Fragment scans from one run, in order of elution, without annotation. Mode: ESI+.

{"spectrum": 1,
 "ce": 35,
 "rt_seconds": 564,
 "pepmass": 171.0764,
 "ions": {"89.1263": 1000, "153.0572": 115, "143.1094": 73, "139.0794": 47, "56.9274": 30}}

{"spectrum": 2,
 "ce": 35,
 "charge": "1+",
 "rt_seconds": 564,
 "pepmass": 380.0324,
 "ions": {"311.9585": 1000}}

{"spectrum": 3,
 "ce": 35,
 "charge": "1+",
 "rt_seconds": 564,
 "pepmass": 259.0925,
 "ions": {"130.0837": 1000}}

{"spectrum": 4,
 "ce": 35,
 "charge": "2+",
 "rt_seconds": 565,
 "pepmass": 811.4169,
 "ions": {"736.7855": 1000, "680.2428": 514, "737.4600": 330, "788.4594": 260, "1165.4808": 211, "666.2894": 152, "680.9778": 152, "722.7980": 143, "793.6130": 87, "1066.3812": 82, "1222.6021": 71, "1164.5134": 68, "1166.5750": 66, "728.0261": 58, "1065.3535": 47, "802.0556": 44, "995.4267": 42, "994.3650": 40, "723.5145": 36, "666.9919": 36, "1223.5903": 33, "308.3007": 30}}

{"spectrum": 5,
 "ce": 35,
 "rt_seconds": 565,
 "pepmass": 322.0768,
 "ions": {"130.0250": 1000, "193.1241": 101, "176.1325": 79, "303.9924": 39, "254.1857": 31}}

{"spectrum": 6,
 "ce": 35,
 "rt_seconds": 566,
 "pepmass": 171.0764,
 "ions": {"139.0534": 1000, "143.1828": 970, "126.9527": 743, "101.0264": 725, "109.1003": 662, "135.0884": 639, "99.0107": 541, "111.0879": 465, "56.9247": 336, "161.9653": 261, "125.9222": 245, "155.9842": 217, "58.0318": 214, "159.1477": 178, "145.0079": 172, "121.0678": 160, "141.0506": 113}}

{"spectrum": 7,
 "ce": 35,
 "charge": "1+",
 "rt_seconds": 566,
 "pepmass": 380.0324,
 "ions": {"311.9691": 1000}}

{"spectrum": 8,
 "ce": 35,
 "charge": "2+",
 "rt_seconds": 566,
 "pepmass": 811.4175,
 "ions": {"737.0172": 1000, "680.2324": 374, "788.4717": 196, "1165.5049": 172, "736.3636": 105, "666.2288": 102, "680.9059": 97, "722.7570": 93, "793.5502": 79, "1164.4944": 68, "1066.5364": 68, "1166.5577": 59, "1222.5447": 53, "667.0444": 43, "1221.5963": 40, "728.1058": 38, "995.5100": 33, "1065.5967": 33, "723.4615": 31}}

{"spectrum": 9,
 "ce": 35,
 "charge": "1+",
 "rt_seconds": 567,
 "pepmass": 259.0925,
 "ions": {"130.0241": 1000}}

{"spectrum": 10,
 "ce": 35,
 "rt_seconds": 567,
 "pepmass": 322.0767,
 "ions": {"130.0624": 1000, "193.1194": 125, "176.0621": 68, "304.0199": 42}}

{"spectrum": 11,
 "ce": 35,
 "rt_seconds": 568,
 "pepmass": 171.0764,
 "ions": {"89.0911": 1000, "153.1260": 138, "109.1323": 50, "126.9744": 35, "156.0845": 32, "143.1139": 31}}

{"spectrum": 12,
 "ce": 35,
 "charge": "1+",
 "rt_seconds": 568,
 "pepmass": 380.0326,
 "ions": {"311.9552": 1000}}

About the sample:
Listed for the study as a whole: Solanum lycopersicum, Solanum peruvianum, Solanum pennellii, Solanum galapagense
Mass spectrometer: LTQ-FT (Thermo Fisher Scientific)
This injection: tissue: fruit; cultivar: Micro-Tom; organism: Solanum lycopersicum
Title: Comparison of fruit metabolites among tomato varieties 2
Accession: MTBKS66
